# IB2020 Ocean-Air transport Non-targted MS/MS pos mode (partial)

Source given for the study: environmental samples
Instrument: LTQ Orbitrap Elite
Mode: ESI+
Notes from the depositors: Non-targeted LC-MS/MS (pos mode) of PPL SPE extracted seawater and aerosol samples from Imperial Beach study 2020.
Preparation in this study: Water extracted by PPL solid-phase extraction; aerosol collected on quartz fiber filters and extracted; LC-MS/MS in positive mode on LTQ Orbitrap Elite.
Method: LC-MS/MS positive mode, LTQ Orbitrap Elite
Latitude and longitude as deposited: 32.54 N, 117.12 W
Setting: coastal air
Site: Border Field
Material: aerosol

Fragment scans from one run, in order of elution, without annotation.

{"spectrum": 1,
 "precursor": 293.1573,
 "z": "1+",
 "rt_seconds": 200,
 "msms": [[105.033,2],[171.120,76],[275.147,6],[293.157,100]]}

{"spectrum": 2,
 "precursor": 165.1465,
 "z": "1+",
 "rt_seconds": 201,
 "msms": [[119.085,1],[123.080,1],[131.086,1],[136.107,1],[137.060,1],[137.096,1],[141.978,1],[147.080,1],[150.123,1],[165.146,100]]}

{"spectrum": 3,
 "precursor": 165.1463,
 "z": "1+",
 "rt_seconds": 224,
 "msms": [[81.033,1],[119.085,1],[123.080,1],[131.085,1],[137.059,1],[137.096,2],[141.978,1],[147.080,1],[165.146,100]]}

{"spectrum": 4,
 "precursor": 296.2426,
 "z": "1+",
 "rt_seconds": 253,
 "msms": [[111.849,8],[164.844,8],[199.056,9],[215.073,13],[224.080,45],[228.157,9],[238.111,21],[255.030,45],[260.129,9],[273.041,100],[278.103,15],[278.141,20],[278.173,8],[291.052,10]]}

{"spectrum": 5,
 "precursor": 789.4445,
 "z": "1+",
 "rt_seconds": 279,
 "msms": [[789.443,100]]}

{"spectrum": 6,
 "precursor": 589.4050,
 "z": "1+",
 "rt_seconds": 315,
 "msms": [[89.059,1],[101.060,1],[146.096,2],[173.824,1],[174.114,1],[176.130,2],[194.839,1],[205.786,1],[235.157,1],[248.150,2],[250.167,3],[251.174,1],[261.159,1],[263.175,17],[276.182,3],[277.189,2],[279.205,3],[280.191,1],[308.208,1],[321.216,5],[337.212,14],[351.225,1],[352.235,39],[353.241,2],[355.259,10],[379.256,2],[395.253,9],[410.276,22],[411.282,2],[413.301,8],[455.312,11],[474.838,1],[487.332,2],[513.352,18],[589.404,100]]}

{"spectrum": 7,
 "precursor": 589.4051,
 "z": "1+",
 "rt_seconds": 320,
 "msms": [[89.060,1],[101.059,1],[146.097,2],[174.115,1],[175.123,1],[176.131,2],[203.154,1],[235.157,2],[248.153,2],[250.168,3],[263.175,20],[276.185,3],[277.192,2],[279.206,4],[311.231,1],[321.217,5],[337.211,19],[350.219,1],[351.227,1],[352.235,45],[353.244,2],[355.258,14],[379.260,2],[395.253,12],[397.273,1],[410.277,22],[411.285,2],[413.300,9],[455.311,12],[487.340,1],[513.352,16],[589.404,100]]}

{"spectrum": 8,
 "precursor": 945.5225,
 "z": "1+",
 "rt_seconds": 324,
 "msms": [[63.889,3],[134.977,2],[136.121,3],[152.898,2],[160.005,2],[166.866,2],[170.084,2],[204.038,2],[320.346,4],[412.128,3],[417.209,7],[435.221,8],[437.901,3],[452.385,2],[475.249,25],[493.260,69],[494.270,3],[533.293,20],[551.302,64],[609.345,3],[718.474,3],[858.852,3],[945.521,100]]}

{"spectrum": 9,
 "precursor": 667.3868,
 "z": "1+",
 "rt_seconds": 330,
 "msms": [[315.177,1],[375.199,1],[433.239,1],[667.386,100]]}

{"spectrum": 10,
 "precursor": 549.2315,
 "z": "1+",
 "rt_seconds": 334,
 "msms": [[371.242,1],[429.282,28],[430.285,3],[549.231,100]]}

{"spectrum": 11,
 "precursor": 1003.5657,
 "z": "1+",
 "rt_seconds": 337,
 "msms": [[50.955,2],[55.074,2],[60.940,3],[76.065,3],[89.085,3],[92.892,2],[93.947,2],[99.873,2],[117.054,3],[118.895,3],[137.096,2],[221.777,2],[231.291,2],[262.881,2],[266.106,3],[296.742,2],[307.095,2],[326.071,2],[475.256,11],[493.261,27],[533.292,29],[551.303,36],[552.299,5],[591.327,7],[593.627,2],[609.339,9],[695.104,3],[1003.565,100]]}

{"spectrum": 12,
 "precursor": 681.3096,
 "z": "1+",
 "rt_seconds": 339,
 "msms": [[561.359,58],[562.363,8],[681.307,100]]}

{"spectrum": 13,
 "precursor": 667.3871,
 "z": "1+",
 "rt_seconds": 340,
 "msms": [[375.196,1],[433.239,2],[667.385,100]]}

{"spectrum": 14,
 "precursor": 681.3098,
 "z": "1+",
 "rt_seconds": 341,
 "msms": [[561.360,58],[562.363,15],[681.308,100]]}

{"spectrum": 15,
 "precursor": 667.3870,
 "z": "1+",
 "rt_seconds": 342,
 "msms": [[375.200,1],[433.241,2],[667.386,100]]}

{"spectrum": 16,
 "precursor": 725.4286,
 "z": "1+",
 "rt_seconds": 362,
 "msms": [[433.237,1],[591.875,1],[725.428,100]]}

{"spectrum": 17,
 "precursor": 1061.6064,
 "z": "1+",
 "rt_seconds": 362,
 "msms": [[59.072,2],[67.947,2],[111.035,2],[218.012,2],[314.883,2],[475.252,5],[493.261,16],[494.269,3],[533.292,19],[534.293,6],[551.302,34],[552.306,10],[567.084,2],[591.333,18],[592.339,3],[609.344,19],[610.349,4],[649.375,3],[723.436,2],[912.215,2],[968.925,3],[1061.604,100]]}

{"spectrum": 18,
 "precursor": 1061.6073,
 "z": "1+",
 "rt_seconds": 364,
 "msms": [[56.893,2],[118.008,2],[118.016,2],[148.968,2],[149.179,2],[149.190,2],[152.831,2],[171.202,2],[199.057,2],[209.920,2],[217.191,2],[221.063,3],[251.195,2],[256.101,2],[261.330,2],[347.854,2],[406.654,2],[475.247,3],[493.262,17],[494.259,4],[513.475,2],[533.292,20],[534.291,7],[551.302,36],[552.305,9],[591.335,12],[592.326,4],[609.344,18],[610.341,4],[649.372,2],[667.385,3],[703.260,2],[713.313,2],[813.756,2],[906.432,2],[1061.604,100]]}

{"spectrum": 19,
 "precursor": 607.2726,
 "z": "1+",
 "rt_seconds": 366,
 "msms": [[487.324,43],[488.327,9],[607.272,100]]}

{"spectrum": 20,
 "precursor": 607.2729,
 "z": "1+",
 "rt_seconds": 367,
 "msms": [[487.324,34],[488.327,8],[607.272,100]]}

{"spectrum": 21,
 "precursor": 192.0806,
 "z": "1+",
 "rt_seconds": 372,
 "msms": [[61.003,1],[168.978,1],[169.065,31],[192.080,100]]}

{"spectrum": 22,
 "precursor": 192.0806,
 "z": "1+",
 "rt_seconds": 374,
 "msms": [[149.991,1],[150.090,1],[152.061,1],[169.065,26],[192.080,100]]}

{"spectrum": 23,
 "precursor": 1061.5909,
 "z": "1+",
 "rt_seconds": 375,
 "msms": [[59.981,2],[74.038,2],[92.976,2],[118.951,2],[125.875,3],[164.152,3],[165.061,3],[170.221,2],[215.831,3],[251.045,3],[357.725,4],[435.221,3],[475.249,13],[490.815,3],[493.260,26],[494.263,5],[533.293,41],[534.292,5],[543.572,3],[550.288,4],[551.302,86],[552.307,14],[591.333,18],[592.335,3],[609.344,71],[610.352,11],[649.375,4],[667.384,21],[668.388,3],[678.819,3],[684.520,3],[853.822,2],[958.287,2],[998.683,3],[1061.605,100]]}

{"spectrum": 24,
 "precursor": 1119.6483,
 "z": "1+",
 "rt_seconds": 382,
 "msms": [[55.075,3],[71.973,3],[80.058,2],[129.854,2],[148.134,3],[149.991,3],[152.056,2],[242.246,4],[247.756,3],[247.962,2],[381.312,3],[435.217,3],[458.668,3],[473.960,3],[493.261,16],[533.291,14],[551.301,35],[552.306,10],[591.335,19],[592.332,5],[609.346,23],[610.344,7],[649.367,7],[667.378,8],[734.863,3],[792.522,3],[887.274,3],[911.615,3],[1119.646,100]]}

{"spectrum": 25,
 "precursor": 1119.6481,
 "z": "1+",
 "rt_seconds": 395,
 "msms": [[56.080,2],[67.089,3],[97.918,3],[105.888,3],[125.878,3],[153.962,3],[217.890,3],[307.091,3],[326.115,3],[361.969,3],[451.915,3],[475.244,7],[493.259,15],[533.292,23],[534.292,6],[551.302,42],[552.305,15],[591.332,18],[592.331,8],[607.316,5],[609.345,55],[610.342,16],[649.366,10],[667.388,20],[668.381,7],[725.408,4],[824.459,3],[1112.775,3],[1119.646,100]]}

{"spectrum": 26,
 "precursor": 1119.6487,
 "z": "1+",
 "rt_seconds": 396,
 "msms": [[95.899,3],[120.113,3],[131.969,3],[161.071,3],[194.111,3],[212.188,3],[219.933,3],[326.907,3],[430.822,3],[451.274,3],[475.252,6],[490.395,3],[491.320,5],[493.258,15],[508.613,3],[519.004,3],[529.824,3],[533.293,29],[551.304,51],[552.312,14],[591.333,25],[592.337,6],[609.344,64],[610.352,19],[649.368,6],[667.385,29],[668.383,8],[725.416,7],[737.501,3],[771.268,3],[776.720,3],[860.626,3],[1119.646,100]]}

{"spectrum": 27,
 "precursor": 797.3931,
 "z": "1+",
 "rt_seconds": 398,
 "msms": [[152.844,1],[677.443,50],[678.447,16],[797.392,100]]}

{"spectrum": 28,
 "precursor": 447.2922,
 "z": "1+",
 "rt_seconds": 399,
 "msms": [[446.281,11],[447.292,100]]}

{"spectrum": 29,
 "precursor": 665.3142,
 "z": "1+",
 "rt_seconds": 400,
 "msms": [[545.365,32],[546.368,10],[665.314,100]]}

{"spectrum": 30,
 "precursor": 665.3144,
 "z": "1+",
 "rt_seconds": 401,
 "msms": [[545.365,18],[546.368,15],[547.368,1],[665.313,100]]}

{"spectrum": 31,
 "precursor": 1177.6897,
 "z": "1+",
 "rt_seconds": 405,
 "msms": [[54.046,5],[92.071,7],[116.047,7],[126.008,6],[138.957,6],[181.808,6],[250.964,6],[288.868,7],[346.400,7],[346.654,6],[370.246,6],[405.742,6],[419.246,6],[533.287,15],[543.922,6],[551.301,47],[552.301,19],[561.796,7],[591.333,34],[609.341,46],[610.346,14],[634.555,9],[649.369,11],[650.369,14],[665.369,7],[667.378,12],[668.382,15],[698.856,7],[725.418,7],[991.867,7],[1157.100,7],[1177.692,100]]}

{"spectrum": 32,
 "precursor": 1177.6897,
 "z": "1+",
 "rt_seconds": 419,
 "msms": [[52.021,5],[61.885,5],[72.101,5],[102.043,7],[110.070,6],[124.978,5],[254.766,6],[339.351,6],[430.114,6],[486.700,5],[493.261,7],[533.293,24],[534.289,8],[551.303,48],[552.298,15],[591.325,20],[592.326,11],[597.519,7],[609.344,65],[610.346,36],[649.369,17],[650.363,10],[667.385,42],[668.390,24],[725.418,17],[726.422,11],[1177.688,100]]}

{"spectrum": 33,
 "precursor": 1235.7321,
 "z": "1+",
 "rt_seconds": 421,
 "msms": [[73.896,6],[80.928,6],[108.979,6],[117.929,8],[119.885,8],[128.861,7],[138.992,6],[142.968,6],[143.835,6],[165.057,6],[210.967,12],[214.778,7],[257.060,7],[336.663,10],[458.092,6],[512.612,7],[551.300,29],[591.327,16],[609.344,39],[610.351,13],[624.774,11],[643.973,8],[649.369,11],[667.390,27],[668.387,8],[676.719,6],[694.034,7],[707.415,14],[724.872,7],[725.424,12],[805.947,6],[1235.729,100]]}

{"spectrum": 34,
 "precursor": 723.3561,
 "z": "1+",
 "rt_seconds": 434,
 "msms": [[111.136,1],[125.097,1],[134.140,1],[156.102,1],[178.788,1],[186.075,1],[197.043,1],[235.130,1],[240.975,1],[273.250,1],[391.468,1],[463.830,1],[519.751,1],[603.407,25],[604.410,6],[673.585,1],[723.354,100]]}

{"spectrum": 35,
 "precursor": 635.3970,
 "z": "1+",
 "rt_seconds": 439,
 "msms": [[635.397,100]]}

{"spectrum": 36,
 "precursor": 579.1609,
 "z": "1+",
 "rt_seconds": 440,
 "msms": [[116.918,3],[125.872,3],[167.853,3],[171.136,4],[182.840,5],[214.247,5],[218.825,3],[279.093,7],[301.075,100],[319.087,11],[331.695,4],[359.354,3],[367.099,3],[428.370,6],[443.461,4],[488.682,3],[495.191,3],[567.669,3]]}

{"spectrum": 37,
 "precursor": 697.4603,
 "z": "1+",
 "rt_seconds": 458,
 "msms": [[696.457,48],[696.561,1],[697.459,100]]}

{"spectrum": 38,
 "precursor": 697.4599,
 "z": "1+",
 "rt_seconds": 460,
 "msms": [[696.457,39],[697.459,100]]}

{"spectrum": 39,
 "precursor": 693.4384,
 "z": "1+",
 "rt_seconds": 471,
 "msms": [[693.438,100],[693.540,3],[693.588,3]]}

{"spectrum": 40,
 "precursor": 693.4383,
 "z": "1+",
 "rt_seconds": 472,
 "msms": [[693.438,100]]}
